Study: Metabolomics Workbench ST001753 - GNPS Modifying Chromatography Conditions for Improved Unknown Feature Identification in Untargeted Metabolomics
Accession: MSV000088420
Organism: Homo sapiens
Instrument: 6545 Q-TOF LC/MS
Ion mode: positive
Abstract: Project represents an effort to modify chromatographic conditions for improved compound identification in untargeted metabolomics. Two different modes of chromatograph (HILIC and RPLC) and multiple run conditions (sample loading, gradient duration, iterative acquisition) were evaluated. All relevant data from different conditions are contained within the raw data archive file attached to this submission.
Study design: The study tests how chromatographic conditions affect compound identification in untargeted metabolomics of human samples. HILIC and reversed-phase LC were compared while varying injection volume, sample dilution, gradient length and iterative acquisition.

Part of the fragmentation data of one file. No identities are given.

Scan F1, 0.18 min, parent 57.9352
   Peak m/z  norm. int.
    42.0341       0.444
    43.0429       0.087
    43.2992       0.018
    56.0492       0.154
    57.9349       1.000

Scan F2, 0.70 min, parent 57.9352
   Peak m/z  norm. int.
    42.0344       0.761
    56.0492       0.079
    57.9350       1.000

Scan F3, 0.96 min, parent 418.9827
   Peak m/z  norm. int.
   112.8944       0.174
   114.8937       0.233
   120.0024       0.147
   199.9870       0.126
   255.0350       0.067
   337.0293       0.161
   353.0262       0.078
   359.0425       0.090
   364.9472       0.083
   381.0244       1.000
   418.9846       0.304

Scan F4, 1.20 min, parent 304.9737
   Peak m/z  norm. int.
    58.0652       0.110
    96.9196       0.051
   112.8948       0.101
   135.0015       1.000
   160.1310       0.208
   164.0262       0.049
   174.9785       0.044

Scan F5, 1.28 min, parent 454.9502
   Peak m/z  norm. int.
    80.9486       0.153
   135.0027       0.106
   150.9761       0.076
   164.0336       0.032
   176.0078       0.069
   177.0586       0.058
   191.0799       0.070
   200.9908       0.035
   396.9889       1.000
   397.9893       0.031
   454.9473       0.100

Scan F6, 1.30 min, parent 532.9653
   Peak m/z  norm. int.
    90.9769       0.045
   135.0042       0.077
   150.9737       0.056
   160.0307       0.045
   191.0321       0.040
   191.0738       0.054
   194.0170       0.059
   212.9756       0.045
   214.0571       0.073
   270.9727       0.054
   271.9761       0.041
   282.0393       0.033
   302.8247       0.062
   322.9467       0.034
   329.0245       0.046
   349.0042       0.039
   360.7869       0.045
   396.9895       1.000
   397.9901       0.056
   464.9319       0.038
   464.9776       0.942
   465.1363       0.031
   465.9816       0.127
   472.9146       0.077
   532.9595       0.056

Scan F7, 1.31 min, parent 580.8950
   Peak m/z  norm. int.
    98.9177       0.128
   104.1051       0.158
   135.0008       0.118
   150.0160       0.080
   162.0469       0.168
   178.0222       0.157
   261.9621       0.075
   270.9783       0.115
   275.9644       0.084
   281.0016       0.080
   313.8932       0.073
   320.0171       0.151
   322.8838       0.106
   388.9837       0.098
   396.9898       0.241
   397.0379       0.075
   403.0071       0.098
   403.0604       0.068
   442.1519       0.131
   446.7834       0.087
   454.9524       0.646
   455.1517       0.072
   462.9594       0.164
   466.7437       0.097
   512.9078       1.000
   520.9174       0.069
   522.9352       0.424
   580.8889       0.114

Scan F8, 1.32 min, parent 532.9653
   Peak m/z  norm. int.
    96.9226       0.037
   135.0031       0.206
   150.9772       0.030
   160.0338       0.081
   200.0369       0.069
   206.8892       0.045
   209.9909       0.041
   214.0553       0.070
   216.9168       0.045
   218.9191       0.034
   222.8652       0.120
   260.9421       0.069
   329.0910       0.038
   330.0928       0.033
   336.0344       0.065
   336.9797       0.042
   384.0590       0.043
   391.9246       0.046
   396.9906       0.878
   397.9879       0.108
   398.0494       0.036
   412.9543       0.059
   450.0038       0.052
   458.9371       0.049
   464.9775       1.000
   465.1480       0.050
   472.9248       0.069
   532.9602       0.054

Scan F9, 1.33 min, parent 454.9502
   Peak m/z  norm. int.
    80.9485       0.148
    96.9215       0.085
   135.0038       0.499
   150.9733       0.043
   158.9623       0.050
   162.0492       0.090
   163.0506       0.041
   167.9863       0.037
   177.0604       0.110
   191.0404       0.107
   194.0197       0.045
   208.0138       0.038
   270.0345       0.070
   270.9666       0.045
   270.9859       0.054
   271.0325       0.052
   271.9403       0.052
   271.9628       0.079
   280.0916       0.053
   303.0153       0.039
   340.1355       0.060
   342.1313       0.063
   360.0225       0.042
   381.0121       0.072
   388.0446       0.048
   396.9915       1.000
   397.9919       0.109
   418.9919       0.051

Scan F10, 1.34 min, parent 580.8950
   Peak m/z  norm. int.
    96.9224       0.232
   135.0033       0.514
   162.0511       0.362
   180.0033       0.358
   191.0387       0.320
   207.0480       0.285
   208.1036       0.250
   272.0421       0.273
   290.8972       0.364
   301.1073       0.230
   330.0433       0.224
   347.0314       0.264
   349.9760       0.292
   354.0675       0.271
   396.9830       0.318
   398.0394       0.339
   401.0445       0.231
   403.0064       1.000
   404.8628       0.267
   444.0715       0.249
   446.0097       0.328
   454.9465       0.311
   455.9360       0.383
   455.9581       0.436
   468.0190       0.399
   512.9070       0.317
   520.9183       0.389
   522.9433       0.570

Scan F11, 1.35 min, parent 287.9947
   Peak m/z  norm. int.
    90.9768       0.185
   156.0316       0.063
   158.0299       0.043
   160.0356       0.117
   162.0505       1.000
   176.0013       0.035
   176.0439       0.063
   190.9998       0.035
   201.0599       0.062
   214.0021       0.060
   220.0817       0.073
   270.0818       0.034

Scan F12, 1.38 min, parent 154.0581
   Peak m/z  norm. int.
    40.9607       1.000
    56.9658       0.396
    82.0131       0.157
   136.0428       0.133

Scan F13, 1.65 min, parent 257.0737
   Peak m/z  norm. int.
    57.0445       0.097
    70.0723       0.038
    84.9637       0.035
    99.0415       0.050
   104.1055       0.146
   110.0702       0.089
   114.0882       0.138
   124.9962       0.107
   131.0532       0.061
   137.8830       0.038
   144.0999       1.000
   156.0233       0.064
   184.0667       0.063
   210.1303       0.084
   212.1058       0.058
   212.1331       0.052
   239.0604       0.105
   257.0716       0.233

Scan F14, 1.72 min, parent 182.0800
   Peak m/z  norm. int.
    77.0289       0.091
    91.0439       0.968
    95.0388       0.416
   103.0438       0.034
   107.0379       0.043
   118.0539       0.038
   119.0381       0.931
   121.0534       0.038
   123.0327       0.884
   136.0640       1.000
   147.0316       0.122
   165.0418       0.035

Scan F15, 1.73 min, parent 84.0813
   Peak m/z  norm. int.
    41.0312       0.248
    42.0266       0.202
    43.0345       0.056
    44.0422       0.097
    54.0252       0.052
    55.0460       0.228
    56.0410       1.000
    57.0616       0.178
    65.0295       0.045
    67.0451       0.246
    68.0406       0.245
    69.0481       0.319
    82.0554       0.083

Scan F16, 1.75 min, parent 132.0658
   Peak m/z  norm. int.
    42.0254       0.542
    43.0204       0.075
    44.0409       0.135
    45.0251       1.000
    56.0402       0.776
    58.0557       0.084
    60.0346       0.267
    74.0499       0.512
    86.0491       0.105
    90.0453       0.031

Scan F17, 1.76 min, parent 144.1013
   Peak m/z  norm. int.
    42.0254       0.103
    43.0093       0.080
    44.0415       0.097
    55.0451       0.047
    57.0241       0.048
    58.0558       0.634
    59.0633       0.073
    60.0711       0.041
    70.0549       0.135
    72.0707       0.071
    84.0698       1.000
    85.0177       0.187
    98.0849       0.757
   102.0427       0.059
   129.0666       0.038

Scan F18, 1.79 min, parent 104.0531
   Peak m/z  norm. int.
    45.0250       0.081
    45.0488       0.043
    56.0399       0.187
    58.0554       0.062
    60.0711       0.125
    61.0007       1.000

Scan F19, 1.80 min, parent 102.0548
   Peak m/z  norm. int.
    41.0301       0.045
    43.0342       0.079
    44.0412       0.100
    46.0196       0.033
    55.0448       0.042
    56.0399       1.000
    57.9773       0.036
    58.0563       0.063
    58.9859       0.108
    59.0651       0.049
    74.0132       0.140
    74.0482       0.031
    84.9993       0.071

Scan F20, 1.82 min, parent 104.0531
   Peak m/z  norm. int.
    44.0402       0.055
    45.0248       0.093
    45.0476       0.033
    45.9778       0.058
    56.0392       0.180
    60.0707       0.159
    61.0000       1.000
    78.0303       0.044

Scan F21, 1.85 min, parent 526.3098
   Peak m/z  norm. int.
    70.0554       0.056
   110.0576       0.033
   116.0561       0.049
   138.0552       0.058
   139.0851       0.033
   146.0053       0.050
   157.0933       0.045
   158.0770       0.055
   175.1050       0.204
   182.0648       0.030
   191.0002       0.072
   194.0085       0.031
   259.9888       0.031
   278.1072       0.042
   295.1349       0.039
   312.1633       0.038
   313.0657       0.032
   334.1780       0.057
   352.1831       0.117
   359.0292       1.000
   466.2655       0.032
   508.2842       0.032
   509.2394       0.035
   509.2661       0.065

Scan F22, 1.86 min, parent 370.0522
   Peak m/z  norm. int.
    40.9530       0.053
    69.0590       0.035
    81.0565       0.051
    86.0860       0.054
    95.0709       0.063
    97.0160       0.103
    97.0887       0.057
   109.0882       0.049
   118.9964       0.477
   120.9534       0.438
   135.1034       0.056
   136.0489       0.113
   136.1032       0.034
   156.0612       0.057
   158.0303       1.000
   159.0119       0.097
   180.9953       0.055
   188.9936       0.052
   195.0688       0.039
   201.1469       0.035
   207.9739       0.046
   216.9719       0.049
   234.9809       0.137
   236.2324       0.035
   250.0795       0.125
   255.1370       0.037
   257.1131       0.038
   272.0580       0.072

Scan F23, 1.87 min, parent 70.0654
   Peak m/z  norm. int.
    40.9598       0.092
    41.0309       0.343
    42.0258       0.235
    43.0327       0.215
    43.0457       1.000
    53.0043       0.320
    53.0296       0.207
    68.0394       0.536

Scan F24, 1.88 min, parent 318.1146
   Peak m/z  norm. int.
   119.0360       0.067
   123.0306       0.076
   136.0623       0.286
   137.0326       1.000
   147.0304       0.046
   165.0402       0.406
   182.0669       0.143

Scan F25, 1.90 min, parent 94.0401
   Peak m/z  norm. int.
    40.0099       0.541
    41.0304       0.033
    51.0145       0.086
    53.0296       0.068
    55.0072       0.090
    65.0031       0.069
    65.0282       0.171
    66.0355       0.247
    67.0186       1.000
    67.0413       0.090
    76.0071       0.053
    77.0260       0.189
    79.0063       0.085
    79.0323       0.079

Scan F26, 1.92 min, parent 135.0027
   Peak m/z  norm. int.
    62.9717       0.163
    65.0291       0.038
    69.0587       0.123
    73.9865       0.068
    79.0429       0.125
    86.0833       0.065
    86.9954       0.077
    89.0197       0.051
    90.0298       0.043
    91.0423       1.000
    92.0371       0.121
    93.0453       0.139
   107.0370       0.161
   109.0510       0.049
   118.0519       0.089
   119.0386       0.086
   120.0315       0.089

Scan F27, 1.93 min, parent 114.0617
   Peak m/z  norm. int.
    41.0302       0.225
    43.0202       0.053
    44.0409       1.000
    54.0238       0.055
    56.0397       0.399
    57.0455       0.039
    57.0598       0.056
    58.0186       0.056
    59.0028       0.085
    60.0345       0.091
    68.0389       0.121
    69.0579       0.045
    70.0179       0.041
    72.0696       0.039
    81.0428       0.035
    96.0689       0.037

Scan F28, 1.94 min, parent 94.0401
   Peak m/z  norm. int.
    40.0094       0.565
    40.0225       0.141
    41.0298       0.065
    55.0080       0.092
    65.0285       0.501
    65.9997       0.043
    66.0360       0.456
    67.0190       1.000
    76.0068       0.040
    77.0273       0.154
    79.0077       0.114

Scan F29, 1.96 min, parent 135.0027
   Peak m/z  norm. int.
    43.0086       0.051
    43.0196       0.044
    44.0419       0.122
    62.9947       0.034
    77.0263       0.049
    79.0438       0.049
    89.0129       0.122
    91.0421       1.000
    94.0304       0.069
    98.9748       0.075
   107.0353       0.135
   108.0315       0.038
   108.0437       0.089
   117.0451       0.059
   118.0522       0.078
   120.0317       0.103

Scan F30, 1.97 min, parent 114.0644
   Peak m/z  norm. int.
    41.0298       0.119
    42.0246       0.075
    43.0206       0.087
    44.0411       1.000
    45.0361       0.037
    53.0294       0.042
    55.0311       0.037
    56.0399       0.545
    57.0112       0.037
    57.0609       0.058
    58.0190       0.193
    58.0533       0.031
    68.0378       0.107
    69.0610       0.054
    72.0340       0.065
    77.0285       0.037
    86.0483       0.089
    96.0689       0.035
    97.0606       0.041
    99.0298       0.052
